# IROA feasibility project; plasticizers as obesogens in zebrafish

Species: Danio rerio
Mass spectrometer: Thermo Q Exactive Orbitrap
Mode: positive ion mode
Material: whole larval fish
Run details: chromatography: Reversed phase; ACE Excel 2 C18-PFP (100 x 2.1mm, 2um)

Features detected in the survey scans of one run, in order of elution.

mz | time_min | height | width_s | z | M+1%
90.055 | 3.60 | 1.4e5 | 13 | - | -
147.065 | 3.60 | 1.2e5 | 5 | 1 | 7
122.528 | 3.60 | 7.2e4 | 4 | - | -
169.047 | 3.61 | 1.7e5 | 5 | 1 | 7
101.060 | 3.61 | 1.2e5 | 6 | 1 | 8
131.533 | 3.61 | 5.2e4 | 5 | - | -
164.092 | 3.61 | 4.8e4 | 5 | - | -
140.982 | 3.64 | 7.0e4 | 280 | - | -
232.128 | 3.78 | 8.5e4 | 5 | - | -
224.110 | 3.78 | 5.0e4 | 5 | - | -
113.038 | 3.81 | 1.6e5 | 5 | - | -
136.543 | 3.81 | 9.2e4 | 6 | - | -
155.016 | 3.81 | 5.6e4 | 5 | - | -
307.082 | 3.89 | 6.5e4 | 7 | 2 | 28
90.977 | 3.93 | 1.2e5 | 24 | - | -
89.034 | 3.96 | 1.3e5 | 34 | - | -
139.087 | 4.01 | 5.0e4 | 6 | - | -
192.159 | 4.03 | 4.4e4 | 8 | - | -
204.134 | 4.05 | 3.2e5 | 5 | - | -
142.962 | 4.07 | 5.5e4 | 113 | - | -
90.977 | 4.11 | 1.1e5 | 8 | - | -
99.044 | 4.14 | 8.1e4 | 6 | 1 | 7
139.037 | 4.14 | 5.1e4 | 5 | - | -
141.978 | 4.18 | 1.1e5 | 305 | - | -
129.020 | 4.19 | 6.0e4 | 282 | - | -
151.096 | 4.19 | 2.5e5 | 6 | 1 | 8
196.154 | 4.19 | 5.0e4 | 5 | - | -
168.122 | 4.20 | 7.5e4 | 5 | - | -
90.977 | 4.22 | 1.1e5 | 3 | - | -
88.076 | 4.28 | 8.4e4 | 16 | - | -
90.977 | 4.29 | 1.2e5 | 9 | - | -
89.034 | 4.45 | 1.2e5 | 4 | - | -
90.977 | 4.50 | 1.2e5 | 5 | - | -
90.977 | 4.52 | 9.9e4 | 2 | - | -
88.076 | 4.53 | 8.2e4 | 14 | - | -
90.977 | 4.57 | 1.1e5 | 6 | - | -
99.003 | 4.59 | 8.1e4 | 218 | - | -
89.034 | 4.61 | 1.4e5 | 37 | - | -
161.969 | 4.62 | 1.0e5 | 281 | - | -
167.977 | 4.65 | 9.6e4 | 303 | - | -
190.002 | 4.68 | 5.1e4 | 185 | - | -
116.966 | 4.86 | 1.5e5 | 234 | - | -
90.977 | 4.86 | 1.1e5 | 23 | - | -
97.008 | 4.96 | 4.7e4 | 184 | - | -
148.976 | 4.98 | 3.1e5 | 387 | - | -
205.126 | 4.99 | 9.1e4 | 9 | 1 | 12
100.112 | 5.00 | 5.4e4 | 8 | - | -
125.003 | 5.04 | 6.0e4 | 216 | - | -
127.989 | 5.04 | 5.7e4 | 304 | - | -
162.007 | 5.04 | 1.1e5 | 193 | - | -
126.998 | 5.07 | 5.3e4 | 217 | - | -
258.075 | 5.11 | 9.1e4 | 7 | 2 | 22
157.973 | 5.12 | 1.0e5 | 288 | - | -
90.977 | 5.15 | 1.1e5 | 5 | - | -
120.981 | 5.16 | 1.7e5 | 182 | - | -
146.029 | 5.16 | 5.8e4 | 190 | - | -
160.973 | 5.19 | 5.2e4 | 201 | - | -
89.035 | 5.20 | 1.3e5 | 65 | - | -
166.986 | 5.22 | 7.5e4 | 129 | - | -
90.977 | 5.27 | 1.1e5 | 7 | - | -
105.003 | 5.27 | 6.0e4 | 182 | - | -
210.062 | 5.30 | 4.6e4 | 7 | - | -
276.070 | 5.31 | 3.1e5 | 6 | 1 | 10
236.077 | 5.31 | 3.0e5 | 7 | - | -
167.034 | 5.31 | 2.5e5 | 7 | 2 | 17
338.039 | 5.31 | 8.4e4 | 7 | - | -
155.526 | 5.31 | 1.2e5 | 7 | 2 | 16
175.021 | 5.31 | 8.2e4 | 6 | 2 | 13
176.542 | 5.33 | 7.2e4 | 7 | - | -
81.014 | 5.36 | 5.9e4 | 83 | - | -
90.977 | 5.36 | 1.0e5 | 1 | - | -
200.972 | 5.37 | 6.8e4 | 227 | - | -
90.977 | 5.40 | 1.1e5 | 3 | - | -
163.965 | 5.47 | 5.1e4 | 214 | - | -
90.977 | 5.49 | 1.2e5 | 132 | - | -
82.537 | 5.63 | 1.3e5 | 5 | - | -
186.980 | 5.69 | 1.0e5 | 323 | - | -
126.027 | 5.70 | 5.2e4 | 157 | - | -
81.014 | 5.70 | 6.5e4 | 9 | - | -
150.014 | 5.71 | 1.5e5 | 358 | - | -
79.520 | 5.71 | 1.0e5 | 45 | - | -
184.985 | 5.72 | 2.4e5 | 332 | - | -
107.033 | 5.72 | 4.6e4 | 158 | - | -
151.035 | 5.78 | 1.7e5 | 117 | - | -
211.002 | 5.78 | 6.0e4 | 41 | - | -
90.504 | 5.81 | 5.0e4 | 4 | - | -
83.536 | 5.86 | 5.9e4 | 9 | - | -
90.550 | 5.90 | 5.0e4 | 5 | - | -
134.045 | 5.92 | 1.3e5 | 40 | - | -
90.503 | 5.92 | 5.2e4 | 18 | - | -
83.022 | 5.93 | 2.0e5 | 2 | - | -
88.521 | 5.94 | 6.8e4 | 113 | - | -
82.022 | 5.96 | 4.5e4 | 7 | - | -
83.536 | 5.98 | 7.7e4 | 11 | - | -
90.550 | 6.00 | 5.7e4 | 7 | - | -
90.503 | 6.01 | 5.9e4 | 8 | - | -
224.127 | 6.01 | 5.6e4 | 13 | 1 | 16
189.123 | 6.01 | 4.6e4 | 3 | - | -
82.022 | 6.02 | 5.3e4 | 6 | - | -
208.047 | 6.03 | 1.7e5 | 3 | - | -
209.054 | 6.03 | 7.0e4 | 3 | - | -
202.179 | 6.06 | 1.9e5 | 3 | 1 | 12
83.037 | 6.06 | 5.9e4 | 5 | - | -
85.076 | 6.06 | 5.8e4 | 10 | - | -
83.536 | 6.07 | 7.0e4 | 2 | - | -
157.083 | 6.08 | 1.8e5 | 4 | 1 | 8
559.152 | 6.09 | 3.2e5 | 2 | 1 | 23
307.043 | 6.09 | 2.2e5 | 3 | 1 | 12
138.043 | 6.09 | 2.2e5 | 2 | - | -
163.026 | 6.09 | 2.1e5 | 2 | 2 | 11
408.149 | 6.09 | 1.8e5 | 2 | 1 | 20
537.167 | 6.09 | 1.3e5 | 2 | 1 | 26
154.021 | 6.09 | 5.6e4 | 3 | - | -
314.145 | 6.09 | 5.5e4 | 2 | - | -
174.534 | 6.09 | 1.5e5 | 2 | 2 | 14
353.039 | 6.09 | 1.0e5 | 2 | 1 | 14
133.049 | 6.09 | 6.3e4 | 2 | - | -
83.037 | 6.10 | 6.6e4 | 3 | - | -
271.104 | 6.10 | 5.7e4 | 3 | 1 | 8
122.547 | 6.11 | 5.7e4 | 1 | - | -
83.022 | 6.14 | 1.1e5 | 3 | - | -
90.550 | 6.15 | 5.4e4 | 5 | - | -
124.076 | 6.16 | 6.7e4 | 4 | - | -
83.536 | 6.17 | 9.4e4 | 7 | - | -
125.060 | 6.17 | 2.0e5 | 3 | 1 | 8
183.062 | 6.17 | 1.8e5 | 3 | 1 | 7
129.536 | 6.17 | 1.0e5 | 3 | - | -
143.070 | 6.17 | 7.7e4 | 3 | - | -
161.081 | 6.17 | 6.2e4 | 3 | - | -
131.974 | 6.18 | 6.8e4 | 78 | - | -
90.504 | 6.19 | 6.2e4 | 4 | - | -
83.022 | 6.20 | 9.2e4 | 9 | - | -
239.102 | 6.21 | 7.3e4 | 2 | - | -
156.102 | 6.22 | 8.8e4 | 3 | 1 | 10
195.110 | 6.22 | 9.5e4 | 3 | - | -
173.129 | 6.22 | 5.9e4 | 3 | - | -
306.081 | 6.22 | 2.0e5 | 3 | - | -
85.076 | 6.24 | 7.4e4 | 10 | - | -
99.014 | 6.25 | 1.1e5 | 19 | - | -
241.154 | 6.25 | 6.6e4 | 4 | - | -
87.004 | 6.25 | 5.2e4 | 69 | - | -
129.066 | 6.26 | 1.1e5 | 48 | - | -
102.055 | 6.26 | 7.8e4 | 71 | - | -
162.002 | 6.26 | 5.9e4 | 72 | - | -
75.055 | 6.26 | 5.2e4 | 61 | - | -
88.039 | 6.26 | 5.1e4 | 60 | - | -
163.997 | 6.26 | 4.4e4 | 42 | - | -
173.103 | 6.27 | 1.2e5 | 3 | - | -
82.022 | 6.27 | 6.6e4 | 11 | - | -
172.956 | 6.27 | 5.0e4 | 103 | - | -
107.049 | 6.27 | 1.2e5 | 3 | - | -
250.039 | 6.27 | 1.2e5 | 3 | 1 | 23
79.520 | 6.27 | 1.0e5 | 1 | - | -
84.081 | 6.27 | 8.2e4 | 6 | - | -
108.536 | 6.27 | 7.5e4 | 3 | - | -
79.054 | 6.27 | 4.8e4 | 2 | - | -
100.529 | 6.27 | 4.5e4 | 14 | - | -
131.049 | 6.27 | 3.4e5 | 3 | - | -
194.088 | 6.27 | 3.3e5 | 2 | - | -
103.054 | 6.27 | 2.8e5 | 3 | 1 | 12
109.074 | 6.27 | 2.3e5 | 3 | - | -
125.097 | 6.27 | 2.3e5 | 3 | - | -
137.069 | 6.27 | 1.7e5 | 3 | - | -
91.053 | 6.27 | 7.9e4 | 1 | - | -
81.014 | 6.27 | 7.2e4 | 32 | - | -
113.069 | 6.27 | 7.2e4 | 3 | - | -
256.059 | 6.27 | 7.1e4 | 3 | - | -
170.100 | 6.27 | 7.0e4 | 3 | - | -
118.050 | 6.27 | 5.7e4 | 60 | - | -
210.050 | 6.27 | 5.0e4 | 3 | - | -
131.081 | 6.28 | 3.3e5 | 43 | - | -
155.080 | 6.28 | 2.5e5 | 3 | - | -
77.038 | 6.28 | 9.8e4 | 3 | - | -
111.541 | 6.28 | 5.5e4 | 2 | - | -
156.138 | 6.28 | 3.5e5 | 3 | 1 | 14
164.994 | 6.28 | 6.6e4 | 105 | - | -
108.518 | 6.28 | 6.4e4 | 5 | - | -
82.022 | 6.28 | 6.2e4 | 1 | - | -
113.963 | 6.29 | 3.7e5 | 99 | - | -
79.520 | 6.29 | 9.1e4 | 2 | - | -
77.998 | 6.29 | 7.7e4 | 2 | - | -
190.993 | 6.29 | 7.3e4 | 112 | - | -
161.003 | 6.29 | 6.7e4 | 95 | - | -
85.076 | 6.29 | 1.3e5 | 55 | - | -
177.957 | 6.29 | 8.4e4 | 81 | - | -
202.179 | 6.29 | 7.3e4 | 7 | - | -
87.092 | 6.29 | 6.3e4 | 63 | - | -
206.102 | 6.29 | 5.7e4 | 1 | - | -
83.536 | 6.30 | 9.5e4 | 9 | - | -
76.039 | 6.30 | 5.6e4 | 248 | - | -
224.041 | 6.30 | 6.5e4 | 2 | - | -
77.999 | 6.31 | 6.9e4 | 6 | - | -
191.138 | 6.31 | 6.5e4 | 2 | - | -
118.123 | 6.34 | 1.9e5 | 5 | 1 | 8
83.536 | 6.35 | 9.3e4 | 2 | - | -
362.156 | 6.36 | 3.0e5 | 2 | 1 | 15
275.073 | 6.36 | 9.0e4 | 2 | 1 | 10
83.536 | 6.37 | 9.7e4 | 1 | - | -
228.133 | 6.37 | 7.5e4 | 3 | - | -
79.520 | 6.38 | 8.5e4 | 60 | - | -
212.091 | 6.41 | 2.1e5 | 2 | 1 | 14
152.056 | 6.41 | 1.4e5 | 2 | - | -
268.104 | 6.41 | 7.9e4 | 2 | - | -
70.514 | 6.41 | 5.3e4 | 9 | - | -
83.022 | 6.41 | 4.7e4 | 12 | - | -
113.060 | 6.42 | 1.2e5 | 14 | - | -
323.068 | 6.42 | 7.8e4 | 1 | 2 | 20
77.999 | 6.42 | 6.2e4 | 3 | - | -
503.143 | 6.44 | 4.8e4 | 2 | 1 | 28
229.072 | 6.44 | 4.5e4 | 2 | - | -
271.049 | 6.44 | 6.5e4 | 2 | 2 | 26
119.001 | 6.45 | 8.6e4 | 108 | - | -
83.037 | 6.46 | 7.5e4 | 4 | - | -
281.059 | 6.46 | 5.6e4 | 2 | - | -
176.972 | 6.48 | 1.6e5 | 306 | - | -
83.536 | 6.48 | 9.1e4 | 8 | - | -
77.999 | 6.48 | 6.8e4 | 3 | - | -
103.050 | 6.49 | 5.5e4 | 83 | - | -
375.113 | 6.49 | 5.6e4 | 2 | - | -
241.104 | 6.49 | 4.6e4 | 2 | - | -
287.076 | 6.50 | 8.0e4 | 2 | 2 | 21
370.245 | 6.50 | 6.0e4 | 4 | 1 | 19
185.626 | 6.50 | 2.7e5 | 5 | 2 | 23
112.050 | 6.50 | 4.7e4 | 3 | - | -
123.080 | 6.51 | 1.5e5 | 10 | - | -
219.125 | 6.51 | 1.5e5 | 2 | - | -
212.110 | 6.51 | 6.8e4 | 2 | - | -
97.515 | 6.52 | 1.4e5 | 97 | - | -
90.548 | 6.52 | 7.8e4 | 19 | - | -
70.514 | 6.52 | 4.5e4 | 7 | - | -
239.102 | 6.53 | 1.5e5 | 2 | 1 | 15
220.116 | 6.53 | 8.0e4 | 2 | 1 | 16
228.133 | 6.54 | 1.9e5 | 2 | - | -
143.039 | 6.54 | 1.4e5 | 108 | - | -
150.091 | 6.56 | 5.2e4 | 3 | - | -
83.536 | 6.56 | 1.0e5 | 13 | - | -
285.082 | 6.57 | 1.2e5 | 2 | 1 | 11
153.041 | 6.57 | 7.7e4 | 2 | - | -
77.999 | 6.57 | 7.1e4 | 4 | - | -
140.107 | 6.58 | 1.1e5 | 9 | 1 | 9
77.999 | 6.58 | 6.6e4 | 2 | - | -
90.503 | 6.60 | 7.3e4 | 13 | - | -
287.076 | 6.60 | 1.4e5 | 1 | 2 | 19
83.037 | 6.61 | 7.1e4 | 7 | - | -
98.536 | 6.62 | 7.6e4 | 2 | - | -
119.551 | 6.62 | 7.5e4 | 2 | - | -
139.562 | 6.62 | 4.5e4 | 2 | - | -
128.054 | 6.62 | 3.7e5 | 2 | - | -
150.049 | 6.62 | 1.1e5 | 2 | 2 | 12
201.043 | 6.62 | 1.0e5 | 2 | 1 | 8
159.112 | 6.62 | 9.9e4 | 2 | - | -
242.099 | 6.62 | 6.7e4 | 2 | - | -
159.054 | 6.62 | 5.5e4 | 2 | - | -
118.030 | 6.62 | 5.2e4 | 2 | - | -
228.133 | 6.63 | 1.2e5 | 2 | - | -
110.044 | 6.63 | 6.4e4 | 2 | - | -
216.099 | 6.63 | 5.7e4 | 6 | - | -
197.078 | 6.63 | 5.0e4 | 2 | - | -
170.544 | 6.63 | 1.3e5 | 2 | 2 | 14
115.075 | 6.63 | 9.0e4 | 2 | - | -
265.078 | 6.63 | 6.3e4 | 2 | - | -
182.052 | 6.63 | 5.9e4 | 2 | - | -
243.097 | 6.63 | 4.6e4 | 2 | - | -
166.122 | 6.65 | 9.1e4 | 9 | - | -
212.149 | 6.65 | 2.2e5 | 2 | 1 | 9
210.113 | 6.65 | 1.3e5 | 16 | - | -
126.044 | 6.65 | 1.2e5 | 2 | - | -
279.074 | 6.65 | 7.5e4 | 2 | - | -
226.164 | 6.65 | 5.1e4 | 2 | - | -
133.086 | 6.65 | 4.4e4 | 2 | - | -
134.045 | 6.66 | 2.9e5 | 2 | 1 | 4
224.110 | 6.67 | 1.2e5 | 2 | 1 | 15
307.079 | 6.67 | 6.2e4 | 2 | 2 | 21
232.128 | 6.67 | 2.5e5 | 2 | - | -
210.062 | 6.69 | 1.1e5 | 2 | - | -
299.082 | 6.70 | 1.4e5 | 2 | 2 | 27
83.037 | 6.70 | 7.7e4 | 7 | - | -
236.110 | 6.71 | 2.9e5 | 2 | 1 | 16
233.092 | 6.71 | 5.4e4 | 2 | - | -
243.125 | 6.71 | 5.2e4 | 2 | - | -
250.093 | 6.71 | 7.1e4 | 2 | - | -
100.076 | 6.73 | 5.0e4 | 25 | - | -
147.076 | 6.74 | 6.5e4 | 2 | - | -
82.022 | 6.74 | 9.0e4 | 29 | - | -
189.076 | 6.74 | 5.1e4 | 2 | - | -
367.149 | 6.75 | 6.8e4 | 2 | 1 | 20
124.037 | 6.75 | 5.2e4 | 65 | - | -
171.065 | 6.75 | 5.0e4 | 3 | - | -
234.123 | 6.76 | 9.2e4 | 5 | 1 | 19
70.514 | 6.76 | 4.9e4 | 19 | - | -
303.166 | 6.76 | 5.6e4 | 2 | - | -
90.504 | 6.77 | 8.0e4 | 5 | - | -
231.083 | 6.77 | 4.4e4 | 2 | - | -
236.110 | 6.78 | 3.2e5 | 2 | 1 | 17
243.126 | 6.78 | 5.8e4 | 2 | - | -
233.092 | 6.78 | 7.1e4 | 2 | 1 | 14
393.086 | 6.78 | 9.2e4 | 2 | 1 | 20
156.966 | 6.79 | 6.6e4 | 105 | - | -
283.086 | 6.79 | 4.6e4 | 2 | 2 | 32
145.035 | 6.79 | 3.6e5 | 168 | - | -
247.167 | 6.79 | 1.1e5 | 22 | 1 | 12
159.065 | 6.80 | 8.5e4 | 3 | - | -
90.550 | 6.80 | 7.3e4 | 7 | - | -
186.149 | 6.80 | 4.6e4 | 3 | - | -
90.055 | 6.81 | 2.0e5 | 17 | - | -
248.124 | 6.82 | 1.7e5 | 2 | - | -
240.105 | 6.82 | 8.8e4 | 2 | 1 | 20
180.159 | 6.82 | 6.5e4 | 2 | - | -
189.123 | 6.83 | 2.1e5 | 2 | 1 | 9
152.128 | 6.83 | 4.6e4 | 2 | - | -
128.118 | 6.83 | 4.6e4 | 50 | - | -
201.073 | 6.84 | 6.2e4 | 2 | - | -
215.655 | 6.85 | 1.0e5 | 2 | 2 | 22
187.094 | 6.85 | 7.6e4 | 2 | - | -
90.550 | 6.85 | 4.4e4 | 3 | - | -
165.113 | 6.86 | 9.9e4 | 2 | - | -
170.117 | 6.86 | 5.3e4 | 2 | - | -
274.140 | 6.86 | 4.8e4 | 3 | - | -
82.022 | 6.87 | 1.2e5 | 10 | - | -
228.133 | 6.87 | 7.5e4 | 2 | - | -
211.094 | 6.87 | 6.1e4 | 9 | - | -
104.070 | 6.87 | 5.6e4 | 3 | - | -
99.014 | 6.88 | 1.3e5 | 83 | - | -
232.128 | 6.89 | 2.4e5 | 2 | - | -
224.110 | 6.89 | 1.1e5 | 2 | - | -
219.711 | 6.90 | 6.1e4 | 10 | 2 | 29
124.112 | 6.90 | 5.5e4 | 4 | - | -
83.517 | 6.90 | 4.7e4 | 23 | - | -
83.037 | 6.90 | 6.5e4 | 1 | - | -
111.044 | 6.91 | 2.8e5 | 3 | 1 | 8
129.055 | 6.91 | 1.0e5 | 2 | - | -
122.096 | 6.92 | 1.5e5 | 4 | 1 | 9
239.048 | 6.92 | 7.4e4 | 2 | - | -
237.084 | 6.93 | 7.7e4 | 2 | - | -
90.507 | 6.93 | 5.1e4 | 1 | - | -
186.956 | 6.94 | 1.4e5 | 178 | 1 | 3
83.037 | 6.94 | 7.3e4 | 2 | - | -
77.999 | 6.94 | 7.0e4 | 15 | - | -
183.099 | 6.94 | 6.1e4 | 3 | - | -
143.106 | 6.95 | 5.0e4 | 3 | - | -
168.042 | 6.95 | 2.5e5 | 2 | 2 | 15
179.551 | 6.95 | 9.8e4 | 2 | - | -
156.534 | 6.95 | 6.5e4 | 2 | - | -
295.128 | 6.96 | 3.4e5 | 2 | 1 | 16
90.504 | 6.97 | 7.4e4 | 3 | - | -
311.122 | 6.98 | 7.3e4 | 2 | 1 | 18
83.037 | 6.98 | 7.1e4 | 3 | - | -
260.124 | 6.99 | 6.3e4 | 2 | - | -
269.058 | 7.00 | 4.4e4 | 2 | - | -
74.060 | 7.00 | 1.0e5 | 56 | - | -
181.072 | 7.00 | 4.9e4 | 2 | - | -
188.040 | 7.01 | 3.7e5 | 2 | 2 | 15
296.097 | 7.01 | 2.9e5 | 2 | 1 | 13
176.531 | 7.01 | 1.8e5 | 2 | 2 | 11
318.079 | 7.01 | 1.5e5 | 2 | 1 | 12
173.129 | 7.01 | 7.0e4 | 2 | - | -
224.127 | 7.01 | 6.4e4 | 2 | - | -
168.065 | 7.03 | 9.6e4 | 2 | 1 | 9
83.037 | 7.03 | 7.9e4 | 4 | - | -
111.044 | 7.04 | 2.2e5 | 2 | 1 | 6
129.055 | 7.04 | 2.2e5 | 2 | 1 | 6
122.528 | 7.04 | 2.1e5 | 2 | - | -
134.037 | 7.04 | 1.9e5 | 2 | - | -
101.060 | 7.04 | 1.1e5 | 2 | - | -
83.536 | 7.04 | 1.1e5 | 35 | - | -
90.521 | 7.04 | 1.0e5 | 3 | - | -
147.065 | 7.04 | 6.8e4 | 2 | - | -
169.047 | 7.04 | 5.5e4 | 2 | - | -
178.123 | 7.05 | 3.3e5 | 6 | 1 | 13
134.044 | 7.05 | 2.3e5 | 2 | 1 | 4
256.174 | 7.07 | 2.5e5 | 2 | 1 | 12
130.065 | 7.07 | 4.7e4 | 8 | - | -
284.205 | 7.07 | 9.6e4 | 2 | 1 | 14
139.052 | 7.07 | 7.6e4 | 2 | - | -
83.037 | 7.08 | 7.3e4 | 4 | - | -
136.073 | 7.08 | 2.9e5 | 3 | 1 | 6
89.507 | 7.09 | 2.0e5 | 69 | - | -
208.133 | 7.09 | 1.2e5 | 4 | 1 | 18
126.039 | 7.09 | 1.1e5 | 2 | - | -
90.503 | 7.09 | 9.4e4 | 13 | - | -
114.531 | 7.09 | 6.1e4 | 2 | - | -
123.536 | 7.09 | 5.6e4 | 2 | - | -
113.060 | 7.09 | 3.8e5 | 3 | 1 | 4
91.524 | 7.09 | 1.2e5 | 63 | - | -
223.108 | 7.09 | 8.0e4 | 2 | 1 | 12
70.514 | 7.11 | 4.7e4 | 5 | - | -
269.058 | 7.12 | 4.8e4 | 2 | - | -
495.207 | 7.14 | 8.4e4 | 2 | 2 | 38
90.507 | 7.14 | 5.8e4 | 7 | - | -
184.096 | 7.17 | 1.9e5 | 2 | 1 | 11
100.510 | 7.18 | 1.7e5 | 97 | - | -
275.109 | 7.18 | 6.8e4 | 2 | - | -
141.807 | 7.20 | 6.2e4 | 11 | - | -
90.521 | 7.20 | 1.1e5 | 6 | - | -
90.548 | 7.20 | 9.3e4 | 13 | - | -
218.984 | 7.20 | 4.9e4 | 65 | - | -
212.206 | 7.21 | 7.1e4 | 10 | - | -
152.947 | 7.21 | 5.0e4 | 66 | - | -
402.667 | 7.21 | 1.3e5 | 2 | 2 | 35
77.999 | 7.21 | 6.9e4 | 4 | - | -
